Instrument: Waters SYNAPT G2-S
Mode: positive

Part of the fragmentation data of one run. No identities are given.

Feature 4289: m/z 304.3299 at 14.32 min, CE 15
Peak         Product m/z  intensity
======================================
1            58.070       38
2            91.063       445
3            92.065       84
4            111.086      56
5            195.133      104
6            198.940      111
7            199.932      52
8            200.929      50
9            212.259      701
10           230.927      52
11           255.979      85
12           260.201      38
13           276.771      41
14           304.331      999

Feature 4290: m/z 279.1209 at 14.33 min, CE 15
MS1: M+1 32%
Peak         Product m/z  intensity
======================================
1            77.045       74
2            112.124      95
3            123.010      53
4            154.092      58
5            171.051      117
6            173.063      56
7            183.055      128
8            201.066      999
9            202.068      107
10           279.121      373

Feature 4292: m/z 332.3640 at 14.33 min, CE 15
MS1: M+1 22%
Peak         Product m/z  intensity
======================================
1            50.971       43
2            69.044       29
3            87.107       59
4            91.063       192
5            95.926       100
6            96.035       31
7            121.864      127
8            157.812      29
9            240.292      490
10           241.296      83
11           282.755      31
12           295.891      83
13           305.778      27
14           332.364      999

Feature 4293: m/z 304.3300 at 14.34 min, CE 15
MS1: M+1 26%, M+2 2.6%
Peak         Product m/z  intensity
======================================
1            58.070       40
2            91.062       381
3            114.115      35
4            138.103      96
5            170.205      27
6            175.168      30
7            180.811      32
8            182.124      45
9            204.199      40
10           212.258      492
11           213.262      95
12           213.268      29
13           214.211      31
14           304.330      999

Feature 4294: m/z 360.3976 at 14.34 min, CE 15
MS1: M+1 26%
Peak         Product m/z  intensity
======================================
1            91.063       122
2            105.908      67
3            222.150      30
4            240.297      25
5            252.257      42
6            267.181      37
7            268.327      561
8            269.334      95
9            271.052      29
10           278.917      22
11           308.228      33
12           346.916      47
13           357.925      24
14           360.399      999

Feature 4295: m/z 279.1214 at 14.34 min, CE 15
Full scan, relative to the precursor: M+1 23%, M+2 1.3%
Peak         Product m/z  intensity
======================================
1            201.067      999
2            202.073      59
3            279.122      410

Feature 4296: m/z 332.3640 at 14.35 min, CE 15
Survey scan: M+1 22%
Peak         Product m/z  intensity
======================================
1            91.062       301
2            92.065       27
3            240.292      599
4            241.297      126
5            321.018      33
6            332.363      999

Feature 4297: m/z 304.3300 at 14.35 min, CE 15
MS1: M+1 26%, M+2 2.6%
Peak         Product m/z  intensity
======================================
1            91.063       535
2            127.065      46
3            133.080      41
4            149.131      72
5            177.135      48
6            177.158      48
7            212.258      653
8            213.261      100
9            219.095      56
10           231.196      68
11           247.177      38
12           281.204      43
13           289.263      56
14           304.330      999

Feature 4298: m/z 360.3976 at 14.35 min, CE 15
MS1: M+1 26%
Peak         Product m/z  intensity
======================================
1            91.063       80
2            129.150      16
3            178.810      22
4            210.206      20
5            260.146      27
6            268.324      390
7            268.331      191
8            268.876      21
9            269.330      73
10           298.354      18
11           360.398      999

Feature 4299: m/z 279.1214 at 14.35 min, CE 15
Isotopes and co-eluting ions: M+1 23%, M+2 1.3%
Peak         Product m/z  intensity
======================================
1            113.046      62
2            129.149      64
3            133.031      95
4            134.112      76
5            149.084      73
6            157.034      54
7            171.051      164
8            173.068      210
9            183.053      193
10           189.073      54
11           201.066      999
12           202.068      140
13           264.131      66
14           279.121      660

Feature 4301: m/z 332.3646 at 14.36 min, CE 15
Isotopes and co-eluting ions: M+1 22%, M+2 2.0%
Peak         Product m/z  intensity
======================================
1            56.978       36
2            80.076       46
3            90.868       52
4            91.063       170
5            102.886      27
6            118.919      39
7            145.812      28
8            191.937      36
9            203.803      38
10           240.291      485
11           241.295      67
12           242.729      30
13           297.093      25
14           332.364      999

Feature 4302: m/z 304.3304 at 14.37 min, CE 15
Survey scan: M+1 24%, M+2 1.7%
Peak         Product m/z  intensity
======================================
1            58.072       54
2            70.073       41
3            91.062       374
4            128.083      39
5            135.130      40
6            145.165      34
7            154.095      76
8            172.034      76
9            203.939      164
10           212.258      481
11           212.267      77
12           213.261      215
13           231.143      42
14           304.329      999

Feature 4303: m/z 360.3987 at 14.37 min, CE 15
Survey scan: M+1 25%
Peak         Product m/z  intensity
======================================
1            91.063       189
2            131.173      29
3            153.117      37
4            198.076      36
5            268.326      466
6            269.329      171
7            270.335      33
8            280.980      22
9            322.925      32
10           345.208      172
11           346.965      20
12           360.398      999

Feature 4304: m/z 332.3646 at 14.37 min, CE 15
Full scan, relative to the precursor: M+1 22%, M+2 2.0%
Peak         Product m/z  intensity
======================================
1            58.071       20
2            91.063       211
3            240.293      450
4            241.298      88
5            332.363      999

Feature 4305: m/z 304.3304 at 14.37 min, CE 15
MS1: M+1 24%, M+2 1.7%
Peak         Product m/z  intensity
======================================
1            57.074       84
2            91.063       318
3            92.065       165
4            131.099      56
5            176.161      64
6            188.164      53
7            212.258      589
8            213.261      114
9            219.111      51
10           230.178      48
11           244.137      71
12           266.980      64
13           287.113      109
14           304.329      999

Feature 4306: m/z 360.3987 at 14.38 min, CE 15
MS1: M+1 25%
Peak         Product m/z  intensity
======================================
1            91.063       183
2            92.066       38
3            105.080      47
4            129.083      17
5            230.157      20
6            232.227      17
7            253.136      18
8            254.280      20
9            265.025      37
10           268.327      406
11           269.327      122
12           300.157      46
13           360.398      999

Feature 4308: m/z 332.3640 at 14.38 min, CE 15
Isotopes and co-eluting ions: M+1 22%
Peak         Product m/z  intensity
======================================
1            57.992       42
2            62.036       26
3            75.085       67
4            91.063       201
5            106.960      45
6            110.950      38
7            132.896      72
8            190.094      42
9            205.024      45
10           229.816      33
11           240.292      481
12           241.297      147
13           245.293      32
14           332.365      999

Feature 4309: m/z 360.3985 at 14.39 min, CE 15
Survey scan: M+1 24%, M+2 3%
Peak         Product m/z  intensity
======================================
1            78.991       27
2            91.062       219
3            129.061      82
4            154.100      29
5            203.136      31
6            215.063      39
7            217.177      29
8            268.326      617
9            268.794      31
10           269.328      32
11           269.335      65
12           270.335      33
13           330.340      29
14           360.398      999

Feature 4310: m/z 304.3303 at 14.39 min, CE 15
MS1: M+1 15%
Peak         Product m/z  intensity
======================================
1            64.926       42
2            91.062       614
3            114.106      49
4            157.116      58
5            176.107      125
6            180.142      151
7            183.122      57
8            212.258      999
9            213.267      41
10           230.270      62
11           241.948      60
12           268.978      66
13           304.330      974

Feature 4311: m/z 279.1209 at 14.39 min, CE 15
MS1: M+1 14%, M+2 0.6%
Peak         Product m/z  intensity
======================================
1            106.075      102
2            129.083      147
3            140.964      69
4            158.995      80
5            171.050      92
6            171.056      145
7            174.073      106
8            181.043      67
9            200.928      110
10           201.065      999
11           202.072      277
12           210.146      65
13           222.903      63
14           279.121      650

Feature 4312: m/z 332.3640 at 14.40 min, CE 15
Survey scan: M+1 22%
Peak         Product m/z  intensity
======================================
1            91.062       261
2            240.292      630
3            241.296      108
4            332.365      999

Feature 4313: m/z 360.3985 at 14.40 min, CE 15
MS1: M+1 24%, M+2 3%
Peak         Product m/z  intensity
======================================
1            91.063       190
2            92.065       53
3            100.085      33
4            144.091      35
5            174.855      30
6            176.110      22
7            190.112      49
8            268.325      472
9            269.327      80
10           270.084      28
11           289.195      22
12           324.158      21
13           328.997      37
14           360.398      999

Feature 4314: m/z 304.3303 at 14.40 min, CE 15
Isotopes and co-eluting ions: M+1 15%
Peak         Product m/z  intensity
======================================
1            91.062       377
2            92.068       52
3            212.258      460
4            213.139      35
5            213.262      56
6            214.266      39
7            218.148      38
8            234.173      24
9            241.262      50
10           262.251      28
11           272.251      21
12           304.329      999

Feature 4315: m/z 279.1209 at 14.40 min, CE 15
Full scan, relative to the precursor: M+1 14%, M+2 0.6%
Peak         Product m/z  intensity
======================================
1            91.064       53
2            128.075      55
3            129.083      50
4            150.956      111
5            161.000      279
6            171.051      106
7            173.066      205
8            174.079      64
9            201.065      999
10           201.832      251
11           202.069      64
12           237.153      70
13           250.158      169
14           279.121      474

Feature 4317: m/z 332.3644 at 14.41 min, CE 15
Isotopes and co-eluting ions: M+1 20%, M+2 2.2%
Peak         Product m/z  intensity
======================================
1            67.043       44
2            73.908       72
3            76.992       58
4            82.057       79
5            91.062       257
6            95.990       66
7            173.129      41
8            216.876      68
9            219.943      30
10           240.292      450
11           241.296      95
12           256.256      31
13           295.816      30
14           332.365      999

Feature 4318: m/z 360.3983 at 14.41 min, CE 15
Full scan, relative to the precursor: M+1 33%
Peak         Product m/z  intensity
======================================
1            91.062       177
2            112.120      26
3            115.002      38
4            189.931      25
5            217.087      25
6            259.156      113
7            268.327      420
8            268.818      27
9            269.330      78
10           293.079      29
11           307.299      25
12           346.127      49
13           358.207      56
14           360.399      999

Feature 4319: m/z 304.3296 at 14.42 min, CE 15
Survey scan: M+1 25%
Peak         Product m/z  intensity
======================================
1            91.062       201
2            93.886       38
3            132.095      34
4            212.223      47
5            212.258      829
6            213.260      56
7            241.199      44
8            244.934      72
9            248.143      55
10           248.188      49
11           274.197      52
12           304.329      999

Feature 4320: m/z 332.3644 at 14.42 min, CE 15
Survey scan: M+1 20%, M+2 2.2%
Peak         Product m/z  intensity
======================================
1            91.062       269
2            92.067       28
3            240.292      493
4            241.296      76
5            332.364      999

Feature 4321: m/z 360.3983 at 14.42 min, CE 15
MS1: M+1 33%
Peak         Product m/z  intensity
======================================
1            91.062       291
2            100.062      29
3            191.163      43
4            234.909      30
5            268.326      663
6            269.330      110
7            282.871      34
8            327.286      33
9            328.830      29
10           360.399      999

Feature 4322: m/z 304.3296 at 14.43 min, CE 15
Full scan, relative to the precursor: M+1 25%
Peak         Product m/z  intensity
======================================
1            91.063       470
2            92.068       63
3            93.079       46
4            144.099      32
5            180.118      117
6            200.927      37
7            203.085      66
8            212.260      626
9            233.012      43
10           241.970      42
11           264.145      33
12           288.129      37
13           290.188      36
14           304.329      999

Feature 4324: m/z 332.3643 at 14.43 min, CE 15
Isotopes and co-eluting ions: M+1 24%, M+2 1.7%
Peak         Product m/z  intensity
======================================
1            53.916       43
2            91.062       206
3            149.146      55
4            152.134      47
5            184.171      33
6            211.959      34
7            232.787      28
8            240.292      503
9            241.295      118
10           245.959      39
11           266.799      70
12           308.054      34
13           314.902      37
14           332.365      999

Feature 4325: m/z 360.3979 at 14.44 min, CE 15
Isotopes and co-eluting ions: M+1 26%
Peak         Product m/z  intensity
======================================
1            58.072       27
2            91.061       140
3            167.039      176
4            173.103      21
5            186.144      23
6            187.985      27
7            210.182      97
8            232.122      27
9            234.158      34
10           268.327      456
11           269.328      199
12           269.335      67
13           345.233      24
14           360.399      999

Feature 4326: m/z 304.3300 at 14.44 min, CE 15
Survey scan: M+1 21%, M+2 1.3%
Peak         Product m/z  intensity
======================================
1            91.063       642
2            92.065       142
3            200.243      61
4            208.132      76
5            211.878      76
6            212.259      588
7            213.263      94
8            220.159      54
9            223.125      608
10           225.026      58
11           278.871      56
12           290.222      74
13           291.269      78
14           304.331      999

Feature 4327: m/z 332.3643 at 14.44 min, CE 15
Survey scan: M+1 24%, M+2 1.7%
Peak         Product m/z  intensity
======================================
1            91.063       307
2            92.067       27
3            240.292      527
4            241.295      112
5            332.364      999

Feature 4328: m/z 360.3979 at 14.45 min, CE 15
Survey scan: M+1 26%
Peak         Product m/z  intensity
======================================
1            91.060       27
2            91.063       108
3            125.080      29
4            129.153      52
5            207.191      32
6            255.267      42
7            256.292      25
8            268.327      548
9            269.329      77
10           281.310      46
11           287.862      30
12           342.891      41
13           360.399      999

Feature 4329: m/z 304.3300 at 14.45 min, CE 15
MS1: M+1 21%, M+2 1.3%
Peak         Product m/z  intensity
======================================
1            58.069       80
2            91.063       537
3            94.073       75
4            122.082      59
5            133.112      50
6            177.108      98
7            212.259      418
8            213.256      58
9            213.264      86
10           245.216      59
11           254.714      53
12           258.987      48
13           290.106      53
14           304.330      999

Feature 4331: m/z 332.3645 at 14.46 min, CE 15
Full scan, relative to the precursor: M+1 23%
Peak         Product m/z  intensity
======================================
1            61.980       50
2            81.001       43
3            91.062       186
4            97.127       63
5            123.083      39
6            147.982      58
7            180.102      107
8            202.784      86
9            219.098      76
10           240.293      478
11           241.296      69
12           261.819      70
13           297.680      47
14           332.364      999

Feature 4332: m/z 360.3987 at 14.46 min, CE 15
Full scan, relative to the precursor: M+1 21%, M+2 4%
Peak         Product m/z  intensity
======================================
1            58.025       19
2            91.063       105
3            135.103      23
4            213.930      21
5            247.942      22
6            268.326      410
7            269.332      70
8            284.837      19
9            288.201      26
10           303.941      18
11           311.937      48
12           320.262      47
13           335.795      33
14           360.398      999

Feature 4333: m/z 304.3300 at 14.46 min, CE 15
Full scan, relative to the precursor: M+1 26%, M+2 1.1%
Peak         Product m/z  intensity
======================================
1            91.063       407
2            108.082      42
3            149.182      43
4            156.944      37
5            208.823      26
6            212.258      361
7            212.768      33
8            232.024      28
9            243.953      34
10           252.722      35
11           255.925      32
12           288.235      33
13           290.199      33
14           304.330      999

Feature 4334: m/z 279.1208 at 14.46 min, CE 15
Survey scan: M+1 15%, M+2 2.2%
Peak         Product m/z  intensity
======================================
1            133.030      47
2            135.128      40
3            141.086      60
4            173.060      55
5            183.056      170
6            200.076      55
7            200.163      50
8            201.066      999
9            202.066      50
10           202.071      50
11           257.938      95
12           279.120      614

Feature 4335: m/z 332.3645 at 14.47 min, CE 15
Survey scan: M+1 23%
Peak         Product m/z  intensity
======================================
1            91.063       248
2            240.292      640
3            241.296      89
4            332.364      999

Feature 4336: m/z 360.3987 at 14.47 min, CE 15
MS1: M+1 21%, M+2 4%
Peak         Product m/z  intensity
======================================
1            91.063       199
2            167.203      33
3            182.217      35
4            268.324      640
5            269.331      59
6            300.135      31
7            360.398      999

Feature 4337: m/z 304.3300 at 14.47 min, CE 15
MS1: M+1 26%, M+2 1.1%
Peak         Product m/z  intensity
======================================
1            65.042       27
2            91.063       235
3            92.065       84
4            112.123      57
5            150.032      46
6            178.980      26
7            212.258      532
8            213.264      115
9            225.807      51
10           225.948      29
11           229.892      36
12           243.175      25
13           304.330      999

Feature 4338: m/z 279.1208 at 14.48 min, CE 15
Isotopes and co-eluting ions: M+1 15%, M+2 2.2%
Peak         Product m/z  intensity
======================================
1            127.146      47
2            173.069      49
3            201.066      999
4            218.937      41
5            248.160      43
6            262.880      52
7            279.121      766

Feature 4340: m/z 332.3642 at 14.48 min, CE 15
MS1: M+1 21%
Peak         Product m/z  intensity
======================================
1            54.893       76
2            57.027       53
3            77.105       49
4            91.063       223
5            119.153      81
6            156.098      59
7            158.975      73
8            189.242      61
9            231.048      83
10           240.292      648
11           241.294      65
12           241.299      47
13           264.949      59
14           332.363      999

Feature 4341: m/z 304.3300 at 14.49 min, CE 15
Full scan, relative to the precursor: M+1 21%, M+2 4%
Peak         Product m/z  intensity
======================================
1            91.062       432
2            119.062      58
3            127.159      66
4            136.088      50
5            162.813      432
6            168.059      67
7            183.104      77
8            183.907      125
9            212.257      560
10           213.258      272
11           248.160      53
12           250.991      41
13           290.240      44
14           304.330      999

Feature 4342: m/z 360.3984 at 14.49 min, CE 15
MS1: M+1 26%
Peak         Product m/z  intensity
======================================
1            91.063       116
2            108.089      15
3            117.084      16
4            121.062      14
5            128.082      16
6            148.095      14
7            204.128      18
8            234.120      17
9            244.087      93
10           268.326      321
11           269.330      144
12           303.926      20
13           348.075      32
14           360.398      999

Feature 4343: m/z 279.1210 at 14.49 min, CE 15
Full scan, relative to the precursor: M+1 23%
Peak         Product m/z  intensity
======================================
1            119.084      55
2            138.098      79
3            146.105      59
4            151.067      124
5            153.134      69
6            171.055      79
7            173.065      80
8            173.071      88
9            186.143      83
10           187.116      65
11           201.066      999
12           202.068      128
13           223.109      67
14           279.122      691

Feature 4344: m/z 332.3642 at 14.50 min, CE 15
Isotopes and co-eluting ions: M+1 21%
Peak         Product m/z  intensity
======================================
1            91.063       262
2            240.292      440
3            241.291      28
4            241.297      103
5            332.364      999

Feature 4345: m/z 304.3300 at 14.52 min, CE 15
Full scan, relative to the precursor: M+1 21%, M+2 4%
Peak         Product m/z  intensity
======================================
1            65.043       69
2            79.060       31
3            91.063       347
4            91.114       40
5            101.069      76
6            140.998      33
7            146.111      103
8            171.126      47
9            190.139      55
10           195.880      67
11           212.259      216
12           213.260      59
13           262.145      41
14           304.330      999

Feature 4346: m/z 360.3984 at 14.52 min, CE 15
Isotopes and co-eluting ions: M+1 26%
Peak         Product m/z  intensity
======================================
1            91.063       111
2            209.178      38
3            268.326      636
4            269.332      122
5            270.270      85
6            270.331      29
7            270.336      40
8            274.218      26
9            360.399      999

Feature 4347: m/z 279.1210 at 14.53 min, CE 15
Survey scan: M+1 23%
Peak         Product m/z  intensity
======================================
1            128.077      45
2            169.115      51
3            170.144      60
4            171.050      102
5            173.069      77
6            201.067      999
7            202.070      317
8            203.066      53
9            218.939      49
10           244.937      60
11           263.236      53
12           279.120      699

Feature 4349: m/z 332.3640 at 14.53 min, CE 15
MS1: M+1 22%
Peak         Product m/z  intensity
======================================
1            68.911       77
2            91.063       205
3            92.095       28
4            99.133       29
5            106.983      63
6            110.023      46
7            111.047      44
8            134.952      28
9            139.162      59
10           240.292      511
11           240.771      27
12           241.297      72
13           242.864      28
14           332.364      999

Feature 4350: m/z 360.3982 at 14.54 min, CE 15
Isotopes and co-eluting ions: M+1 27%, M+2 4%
Peak         Product m/z  intensity
======================================
1            58.070       26
2            91.063       113
3            108.094      49
4            121.108      38
5            126.103      19
6            177.108      52
7            198.938      31
8            219.092      18
9            249.315      41
10           268.326      224
11           269.329      144
12           327.808      32
13           330.044      40
14           360.399      999

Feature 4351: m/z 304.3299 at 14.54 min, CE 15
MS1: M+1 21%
Peak         Product m/z  intensity
======================================
1            91.063       308
2            96.132       55
3            199.084      52
4            212.259      440
5            213.263      99
6            217.129      48
7            244.742      58
8            255.173      81
9            258.244      48
10           275.214      52
11           275.820      51
12           285.121      116
13           287.752      250
14           304.328      999

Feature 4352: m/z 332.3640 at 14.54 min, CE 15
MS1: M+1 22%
Peak         Product m/z  intensity
======================================
1            91.063       286
2            240.292      681
3            241.297      125
4            332.364      999

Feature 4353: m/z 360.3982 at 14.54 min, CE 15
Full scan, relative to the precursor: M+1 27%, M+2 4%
Peak         Product m/z  intensity
======================================
1            83.093       37
2            91.062       109
3            96.092       23
4            124.128      130
5            151.821      20
6            254.114      45
7            254.268      18
8            268.325      256
9            268.332      104
10           269.320      35
11           269.330      20
12           275.179      18
13           337.878      24
14           360.397      999

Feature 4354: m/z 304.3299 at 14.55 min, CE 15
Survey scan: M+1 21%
Peak         Product m/z  intensity
======================================
1            91.063       392
2            92.068       39
3            92.073       81
4            94.075       46
5            106.099      59
6            113.070      44
7            138.965      62
8            177.118      62
9            198.110      71
10           212.257      579
11           213.261      163
12           290.159      38
13           292.270      661
14           304.330      999

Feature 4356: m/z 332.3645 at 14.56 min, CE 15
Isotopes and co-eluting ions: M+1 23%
Peak         Product m/z  intensity
======================================
1            52.006       84
2            61.913       65
3            70.992       89
4            81.875       93
5            85.938       76
6            91.063       268
7            101.926      59
8            128.923      64
9            136.181      112
10           211.148      70
11           240.292      486
12           241.294      73
13           247.231      65
14           332.364      999

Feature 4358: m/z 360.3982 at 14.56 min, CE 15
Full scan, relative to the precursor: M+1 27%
Peak         Product m/z  intensity
======================================
1            79.059       47
2            91.063       194
3            147.081      24
4            268.326      564
5            269.332      184
6            270.337      27
7            280.902      23
8            360.399      999

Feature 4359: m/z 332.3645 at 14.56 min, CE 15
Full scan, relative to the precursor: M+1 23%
Peak         Product m/z  intensity
======================================
1            91.062       243
2            240.293      586
3            241.297      96
4            332.363      999

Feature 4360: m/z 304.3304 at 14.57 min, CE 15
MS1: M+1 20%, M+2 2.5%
Peak         Product m/z  intensity
======================================
1            91.063       999
2            132.097      58
3            193.083      86
4            201.209      55
5            208.050      84
6            212.175      58
7            212.256      796
8            212.264      101
9            213.262      131
10           233.174      49
11           245.125      62
12           304.332      755

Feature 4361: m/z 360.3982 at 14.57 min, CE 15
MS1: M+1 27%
Peak         Product m/z  intensity
======================================
1            91.062       98
2            112.126      38
3            142.047      23
4            197.091      26
5            252.259      23
6            258.911      21
7            268.326      472
8            269.329      48
9            286.251      24
10           344.943      37
11           360.399      999

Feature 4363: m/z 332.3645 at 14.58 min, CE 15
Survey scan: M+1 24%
Peak         Product m/z  intensity
======================================
1            58.993       71
2            91.063       270
3            107.991      47
4            132.886      95
5            152.118      52
6            157.991      44
7            186.991      62
8            209.200      65
9            240.293      555
10           241.296      109
11           251.874      45
12           273.309      67
13           282.761      89
14           332.364      999

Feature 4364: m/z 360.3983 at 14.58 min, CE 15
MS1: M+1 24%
Peak         Product m/z  intensity
======================================
1            91.062       116
2            91.066       38
3            162.106      21
4            189.931      20
5            199.128      18
6            208.959      37
7            238.280      27
8            253.219      17
9            254.275      25
10           268.328      306
11           269.329      157
12           286.262      13
13           327.182      31
14           360.398      999

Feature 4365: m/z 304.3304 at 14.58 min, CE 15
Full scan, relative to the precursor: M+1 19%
Peak         Product m/z  intensity
======================================
1            91.063       449
2            123.108      50
3            162.106      54
4            209.164      37
5            212.257      177
6            213.262      28
7            239.972      28
8            243.243      52
9            244.940      32
10           255.178      32
11           290.245      68
12           291.900      26
13           301.318      26
14           304.331      999

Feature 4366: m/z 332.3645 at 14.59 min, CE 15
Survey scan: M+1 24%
Peak         Product m/z  intensity
======================================
1            91.062       195
2            240.292      452
3            241.295      47
4            247.831      34
5            332.364      999

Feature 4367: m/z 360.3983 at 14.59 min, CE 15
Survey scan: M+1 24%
Peak         Product m/z  intensity
======================================
1            53.957       19
2            91.063       224
3            121.102      38
4            134.111      24
5            155.124      22
6            182.930      20
7            199.937      21
8            226.240      25
9            240.295      29
10           268.327      367
11           269.328      115
12           318.154      34
13           326.997      42
14           360.397      999

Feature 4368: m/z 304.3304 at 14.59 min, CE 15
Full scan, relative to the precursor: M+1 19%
Peak         Product m/z  intensity
======================================
1            58.071       106
2            91.062       466
3            92.060       79
4            95.059       68
5            110.073      54
6            129.149      155
7            212.256      318
8            213.259      85
9            214.264      60
10           215.105      58
11           244.230      92
12           244.236      63
13           260.227      60
14           304.331      999

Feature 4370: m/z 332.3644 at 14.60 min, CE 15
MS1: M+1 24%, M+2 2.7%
Peak         Product m/z  intensity
======================================
1            81.025       40
2            91.063       206
3            95.996       79
4            97.119       36
5            100.099      28
6            124.848      47
7            131.115      31
8            160.976      31
9            205.105      32
10           235.892      34
11           240.292      395
12           241.296      106
13           303.256      80
14           332.364      999

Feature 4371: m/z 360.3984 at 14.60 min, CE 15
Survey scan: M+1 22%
Peak         Product m/z  intensity
======================================
1            91.062       125
2            119.107      19
3            121.837      18
4            195.090      81
5            232.134      22
6            233.174      20
7            252.255      24
8            268.325      420
9            268.880      18
10           269.327      37
11           269.335      31
12           336.142      25
13           338.804      41
14           360.398      999

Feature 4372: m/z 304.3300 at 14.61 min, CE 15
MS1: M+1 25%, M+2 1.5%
Peak         Product m/z  intensity
======================================
1            58.070       62
2            91.063       397
3            93.068       88
4            100.086      91
5            137.122      112
6            204.156      45
7            209.807      54
8            212.258      764
9            213.266      78
10           229.123      46
11           230.064      46
12           233.177      99
13           265.054      70
14           304.329      999

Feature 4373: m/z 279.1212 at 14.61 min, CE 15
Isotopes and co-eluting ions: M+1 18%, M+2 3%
Peak         Product m/z  intensity
======================================
1            93.077       55
2            107.016      66
3            128.076      83
4            139.067      55
5            154.090      155
6            171.051      76
7            173.068      368
8            178.096      73
9            183.054      55
10           183.116      73
11           200.922      48
12           201.066      999
13           202.066      144
14           279.121      390

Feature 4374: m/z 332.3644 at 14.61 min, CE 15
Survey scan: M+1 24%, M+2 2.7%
Peak         Product m/z  intensity
======================================
1            91.063       153
2            92.066       20
3            240.292      387
4            241.296      95
5            332.365      999

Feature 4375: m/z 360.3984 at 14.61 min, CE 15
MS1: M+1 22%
Peak         Product m/z  intensity
======================================
1            91.063       220
2            157.113      20
3            199.121      36
4            245.136      28
5            247.166      26
6            268.326      461
7            268.331      111
8            268.890      35
9            269.328      80
10           269.339      33
11           271.272      28
12           323.379      40
13           334.212      24
14           360.398      999

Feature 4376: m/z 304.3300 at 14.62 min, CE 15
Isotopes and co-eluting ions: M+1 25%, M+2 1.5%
Peak         Product m/z  intensity
======================================
1            91.062       500
2            121.086      58
3            149.040      49
4            163.092      48
5            200.928      48
6            211.180      61
7            212.257      851
8            213.262      286
9            225.955      49
10           243.166      58
11           255.808      78
12           255.947      46
13           262.948      46
14           304.332      999

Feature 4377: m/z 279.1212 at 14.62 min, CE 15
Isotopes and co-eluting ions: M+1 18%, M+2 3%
Peak         Product m/z  intensity
======================================
1            153.081      51
2            154.092      74
3            199.056      54
4            201.066      999
5            202.066      62
6            279.122      520

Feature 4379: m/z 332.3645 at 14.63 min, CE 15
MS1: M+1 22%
Peak         Product m/z  intensity
======================================
1            76.979       47
2            80.035       47
3            84.882       97
4            90.105       101
5            91.063       257
6            145.856      40
7            184.014      68
8            209.807      47
9            240.293      554
10           241.295      92
11           278.945      99
12           286.225      106
13           324.264      39
14           332.365      999

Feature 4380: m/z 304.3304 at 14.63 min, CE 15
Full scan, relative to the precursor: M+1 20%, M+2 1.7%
Peak         Product m/z  intensity
======================================
1            73.106       33
2            91.062       210
3            92.068       60
4            96.886       36
5            120.090      47
6            181.235      56
7            193.129      58
8            212.219      42
9            212.258      678
10           213.256      59
11           213.263      235
12           289.083      101
13           289.221      74
14           304.330      999

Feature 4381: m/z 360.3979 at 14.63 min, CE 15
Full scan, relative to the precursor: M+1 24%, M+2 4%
Peak         Product m/z  intensity
======================================
1            91.063       172
2            102.959      200
3            210.245      33
4            214.116      100
5            227.220      26
6            250.110      37
7            260.192      45
8            262.729      104
9            268.328      431
10           269.332      114
11           275.141      62
12           309.120      24
13           330.359      24
14           360.398      999

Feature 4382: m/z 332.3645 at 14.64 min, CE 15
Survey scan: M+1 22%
Peak         Product m/z  intensity
======================================
1            91.063       182
2            240.293      471
3            241.296      136
4            332.365      999

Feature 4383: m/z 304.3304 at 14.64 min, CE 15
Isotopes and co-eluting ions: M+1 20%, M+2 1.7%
Peak         Product m/z  intensity
======================================
1            75.049       27
2            91.063       493
3            180.097      36
4            185.138      26
5            201.086      36
6            212.258      602
7            213.264      115
8            231.110      48
9            232.138      39
10           246.194      32
11           253.794      24
12           288.229      53
13           302.141      39
14           304.332      999

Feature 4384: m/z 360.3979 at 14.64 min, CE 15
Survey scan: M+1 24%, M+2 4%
Peak         Product m/z  intensity
======================================
1            91.063       294
2            92.068       36
3            194.102      33
4            200.927      21
5            208.129      22
6            268.327      486
7            269.329      20
8            283.937      22
9            302.276      27
10           321.813      22
11           334.256      39
12           336.250      42
13           360.399      999

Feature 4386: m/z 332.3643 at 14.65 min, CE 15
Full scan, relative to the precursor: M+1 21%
Peak         Product m/z  intensity
======================================
1            59.928       53
2            86.046       79
3            91.063       325
4            96.024       78
5            96.913       76
6            120.834      117
7            166.840      63
8            240.292      536
9            241.297      162
10           253.117      53
11           277.292      86
12           310.955      114
13           319.761      68
14           332.364      999

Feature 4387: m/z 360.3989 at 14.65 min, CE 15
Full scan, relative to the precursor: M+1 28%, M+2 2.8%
Peak         Product m/z  intensity
======================================
1            66.047       28
2            91.063       231
3            107.981      31
4            125.874      24
5            240.961      26
6            268.326      572
7            269.330      124
8            298.807      111
9            360.398      999

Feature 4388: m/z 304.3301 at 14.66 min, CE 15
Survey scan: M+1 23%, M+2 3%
Peak         Product m/z  intensity
======================================
1            58.069       32
2            91.063       206
3            112.121      39
4            131.084      52
5            149.145      30
6            187.212      35
7            194.937      28
8            206.134      28
9            212.252      64
10           212.260      341
11           213.263      92
12           289.258      43
13           296.774      72
14           304.330      999

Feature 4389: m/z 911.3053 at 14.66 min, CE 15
Peak         Product m/z  intensity
======================================
1            230.288      999
2            396.270      132
3            522.384      153
4            603.798      294
5            612.905      131
6            779.227      307
7            830.432      370
8            831.175      187
9            844.214      138
10           860.711      165
11           868.944      166
12           885.524      147
13           899.999      188
14           909.363      178

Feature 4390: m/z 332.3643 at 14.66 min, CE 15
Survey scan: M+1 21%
Peak         Product m/z  intensity
======================================
1            91.063       276
2            240.293      528
3            241.291      30
4            241.298      60
5            332.364      999

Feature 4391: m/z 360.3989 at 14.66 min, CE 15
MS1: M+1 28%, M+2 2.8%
Peak         Product m/z  intensity
======================================
1            91.063       152
2            93.069       27
3            110.084      20
4            132.096      18
5            154.102      21
6            198.075      22
7            221.172      23
8            225.187      41
9            268.326      434
10           269.331      54
11           270.269      70
12           270.332      42
13           287.153      22
14           360.399      999

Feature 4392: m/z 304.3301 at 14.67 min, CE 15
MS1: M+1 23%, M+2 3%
Peak         Product m/z  intensity
======================================
1            58.071       60
2            83.077       56
3            91.063       373
4            96.090       36
5            120.059      40
6            123.018      34
7            193.001      47
8            212.257      605
9            213.265      44
10           213.272      36
11           271.176      49
12           279.184      35
13           297.016      35
14           304.331      999

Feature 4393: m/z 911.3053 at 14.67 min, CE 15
Peak         Product m/z  intensity
======================================
1            398.876      285
2            431.220      274
3            554.434      304
4            693.017      278
5            700.288      462
6            713.112      308
7            765.319      424
8            779.281      364
9            805.932      999
10           820.989      282
11           826.318      334
12           883.068      360
13           905.024      315
14           907.786      312
